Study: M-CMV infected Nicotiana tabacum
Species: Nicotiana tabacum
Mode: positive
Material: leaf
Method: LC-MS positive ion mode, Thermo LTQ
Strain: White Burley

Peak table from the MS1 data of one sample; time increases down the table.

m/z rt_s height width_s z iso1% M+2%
154.8 1 6.1e5 2 1 6 11
136.8 1 3.6e5 2 - - -
150.9 1 2.2e5 2 - - -
168.8 1 1.4e5 2 - - -
182.9 1 1.4e5 2 - - -
164.9 1 1.2e5 2 - - -
184.8 32 1.4e5 2 - - -
124.9 32 1.0e6 4 1 4 -
164.8 32 9.4e5 4 - - -
151.9 32 7.0e5 4 - - -
234.8 32 5.0e5 4 - - -
220.9 32 4.0e5 4 1 19 14
180.9 32 3.2e5 4 - - -
122.9 33 7.1e6 4 - - -
150.9 33 3.4e6 4 - - -
136.8 33 1.9e6 4 - - -
166.8 33 1.5e6 5 - - -
105.0 33 7.7e5 4 1 15 16
138.1 33 7.5e5 4 - - -
166.1 33 5.3e5 5 - - -
119.0 33 3.7e5 4 - - -
219.9 33 3.5e5 4 - - -
178.9 33 3.1e5 4 - - -
121.0 33 2.5e5 4 - - -
148.9 33 1.7e5 5 - - -
248.8 33 1.3e5 4 - - -
156.5 33 1.3e5 4 - - -
166.7 33 1.7e6 5 - - -
234.1 33 2.5e5 2 - - -
246.9 33 1.5e5 4 - - -
120.1 33 9.2e4 4 - - -
262.9 33 8.5e4 5 - - -
138.9 34 1.4e6 4 - - -
146.1 34 8.2e5 5 - - -
152.9 34 6.9e5 5 - - -
194.8 34 2.2e5 4 - - -
180.1 34 1.6e5 4 - - -
235.9 34 9.4e4 4 - - -
156.9 34 9.4e4 5 - - -
178.0 34 8.5e4 4 - - -
218.8 34 1.3e6 4 - - -
123.9 34 1.1e6 4 - - -
89.0 34 6.1e5 4 1 7 -
232.9 34 3.5e5 5 - - -
133.0 34 2.5e5 5 - - -
147.1 34 1.7e5 5 - - -
134.9 34 8.6e4 5 - - -
237.0 36 1.2e5 3 1 28 -
321.0 36 2.2e5 3 1 18 -
112.0 36 1.0e5 5 - - -
518.8 36 8.4e4 2 1 34 -
404.7 37 1.5e5 2 1 18 -
488.8 37 1.2e5 2 1 17 -
544.7 38 2.6e5 2 1 11 -
626.6 38 2.3e5 2 - - -
84.9 38 1.6e5 4 - - -
796.5 38 1.0e5 2 1 21 -
168.8 38 1.5e6 3 - - -
206.9 38 1.1e6 2 1 3 -
290.9 38 9.5e5 2 - - -
374.7 38 5.5e5 2 - - -
542.7 38 5.2e5 2 1 16 -
458.7 38 3.5e5 2 - - -
376.9 38 2.0e5 3 - - -
710.6 38 1.6e5 2 1 37 -
628.7 38 1.5e5 2 1 28 -
380.9 38 1.1e5 2 - - -
712.6 38 1.1e5 2 1 39 -
794.4 38 1.0e5 2 - - -
716.7 38 1.0e5 2 1 24 -
548.7 38 1.0e5 2 - - -
632.8 38 8.1e4 2 1 24 -
209.0 38 3.3e5 2 1 20 17
534.8 38 9.3e4 2 - - -
546.7 38 8.5e4 2 - - -
112.9 39 1.5e5 1 - - -
219.1 39 1.0e5 2 - - -
185.1 39 7.6e5 1 1 8 -
170.9 39 6.0e5 3 1 16 16
175.2 39 4.2e5 1 1 5 -
243.1 39 1.9e5 1 - - -
317.1 39 1.3e5 1 - - -
265.1 39 1.2e5 2 1 30 21
263.2 39 8.5e4 1 - - -
146.9 39 1.6e7 2 - - -
104.0 39 1.5e7 2 1 6 4
133.1 39 2.4e6 1 - - -
134.0 39 1.5e6 2 1 7 1
89.9 39 1.4e6 2 1 5 -
292.9 39 1.2e6 2 1 15 -
225.1 39 9.5e5 2 1 10 -
278.9 39 4.2e5 1 1 17 24
184.1 39 1.6e5 2 - - -
321.0 40 8.8e4 2 1 27 12
120.0 41 6.5e5 2 1 6 -
339.2 41 1.0e5 3 1 16 -
307.0 41 9.2e4 2 - - -
148.0 41 2.9e6 2 1 6 -
334.9 41 1.5e5 2 1 18 -
188.0 41 1.4e5 3 - - -
